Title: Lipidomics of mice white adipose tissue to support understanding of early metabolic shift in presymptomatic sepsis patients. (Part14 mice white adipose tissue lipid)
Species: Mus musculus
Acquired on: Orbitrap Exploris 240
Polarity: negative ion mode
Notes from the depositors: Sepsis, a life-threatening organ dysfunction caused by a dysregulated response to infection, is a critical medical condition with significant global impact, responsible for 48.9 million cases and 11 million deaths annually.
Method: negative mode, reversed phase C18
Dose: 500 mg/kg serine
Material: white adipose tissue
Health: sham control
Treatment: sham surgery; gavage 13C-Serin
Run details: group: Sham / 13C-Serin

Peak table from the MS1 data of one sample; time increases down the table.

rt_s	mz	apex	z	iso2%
138	653.078	2.1e5	1	31
140	464.314	5.7e5	-	-
140	608.987	5.0e5	-	-
140	612.058	2.1e5	-	-
140	255.770	1.8e5	-	-
141	594.014	7.7e5	1	-
141	203.087	6.9e5	-	-
141	549.090	6.7e5	1	52
141	583.985	5.5e5	1	-
141	619.016	3.1e5	1	-
141	610.062	3.1e5	-	-
141	663.997	3.0e5	-	-
141	203.074	3.0e5	-	-
141	610.984	2.6e5	-	-
141	551.010	2.5e5	-	-
141	623.954	2.5e5	1	46
141	621.957	2.3e5	-	-
141	645.072	2.2e5	-	-
141	620.090	2.2e5	-	-
141	593.096	2.1e5	-	-
141	623.028	1.8e5	-	-
141	621.091	1.7e5	-	-
141	489.829	1.4e5	-	-
141	227.495	1.3e5	-	-
141	371.065	1.3e5	-	-
142	524.112	7.8e5	1	23
142	501.087	7.3e5	1	-
142	645.992	6.1e5	1	56
142	533.117	3.7e5	1	38
142	656.020	3.6e5	1	29
142	591.137	2.7e5	-	-
142	553.010	2.4e5	-	-
142	627.067	2.1e5	-	-
142	674.025	2.0e5	1	-
142	201.071	1.9e5	-	-
142	230.766	1.7e5	-	-
142	234.761	1.4e5	-	-
142	923.238	9.9e5	-	-
142	811.319	5.7e5	1	25
142	604.043	2.6e5	-	-
142	417.071	2.4e5	1	-
142	830.245	1.4e5	-	-
143	221.889	2.0e5	-	-
144	450.103	4.0e5	-	-
144	444.068	3.5e5	-	-
144	408.161	3.3e5	1	-
144	452.100	2.5e5	-	-
144	491.189	2.0e5	-	-
144	398.131	1.7e5	-	-
144	219.892	1.6e5	-	-
144	441.207	1.5e5	-	-
144	551.147	1.3e5	-	-
144	389.076	7.2e5	1	16
144	567.088	3.7e5	1	28
144	379.158	1.3e5	-	-
145	717.105	7.8e5	1	46
145	642.015	7.1e5	1	72
145	652.044	3.7e5	1	31
145	785.092	3.1e5	1	-
145	805.993	2.5e5	1	80
145	480.150	1.3e5	-	-
145	709.073	1.3e5	1	-
145	707.076	1.3e5	-	-
146	651.103	4.4e5	1	35
146	631.986	4.2e5	1	102
146	680.057	3.8e5	1	29
146	445.086	2.3e5	-	-
146	595.095	2.2e5	1	26
146	787.068	1.6e5	-	-
146	373.045	1.4e5	-	-
146	670.028	4.3e5	1	59
146	659.999	1.5e5	1	91
148	219.845	8.2e5	-	-
148	256.955	5.8e5	-	-
148	445.219	4.8e5	1	-
148	217.866	3.1e5	-	-
148	229.874	2.2e5	-	-
148	229.920	2.2e5	-	-
148	446.084	2.1e5	1	36
148	231.917	1.7e5	-	-
148	454.115	2.7e5	1	62
148	444.086	2.3e5	-	-
150	547.092	2.0e5	1	-
150	566.017	1.5e5	1	46
153	207.837	4.7e5	-	-
153	204.974	1.4e5	-	-
154	532.341	8.4e5	1	6
154	205.840	4.7e5	-	-
155	209.834	1.7e5	-	-
156	615.955	1.7e5	1	78
156	607.059	3.5e5	1	30
156	625.983	2.5e5	1	50
156	438.140	2.1e5	-	-
156	255.822	1.7e5	-	-
156	474.116	1.6e5	1	-
156	440.136	1.5e5	1	16
158	468.150	2.6e5	1	56
158	504.131	2.0e5	1	90
160	466.090	2.1e5	1	96
160	257.819	1.8e5	-	-
